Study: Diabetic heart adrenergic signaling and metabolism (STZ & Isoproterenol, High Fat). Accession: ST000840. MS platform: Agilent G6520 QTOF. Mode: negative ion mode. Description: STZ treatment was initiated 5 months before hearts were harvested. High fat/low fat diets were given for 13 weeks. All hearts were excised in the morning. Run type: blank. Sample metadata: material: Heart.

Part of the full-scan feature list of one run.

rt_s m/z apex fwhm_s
1954 197.809 7.7e2 12
1954 726.528 5.9e2 6
1954 318.883 5.6e2 15
1955 325.028 9.6e2 26
1955 332.270 8.4e2 34
1956 291.090 1.3e3 38
1956 272.883 1.3e3 38
1956 232.998 1.1e3 6
1957 92.928 6.1e2 61
1957 280.902 5.5e2 17
1957 214.916 5.4e2 35
1958 726.517 7.4e2 7
1958 600.234 5.5e2 22
1959 275.107 1.2e3 177
1959 130.993 6.0e2 46
1960 196.906 7.1e2 14
1960 599.239 6.6e2 6
1961 263.003 6.8e2 11
1962 257.923 1.0e3 6
1962 259.922 8.8e2 27
1963 146.030 8.4e2 7
1963 197.806 5.5e2 9
1964 330.917 9.8e2 33
1964 318.879 6.8e2 8
1964 152.939 5.8e2 15
1965 991.962 8.8e2 11
1966 196.903 7.9e2 16
1966 874.707 7.7e2 56
1966 367.238 5.8e2 7
1966 241.216 5.5e2 35
1967 423.229 5.8e2 7
1968 257.926 9.4e2 6
1968 330.923 8.3e2 19
1968 111.003 6.3e2 11
1968 234.923 5.9e2 29
1968 174.956 5.5e2 15
1968 694.961 5.5e2 42
1969 146.028 1.1e3 20
1969 336.897 1.1e3 12
1969 345.084 5.8e2 21
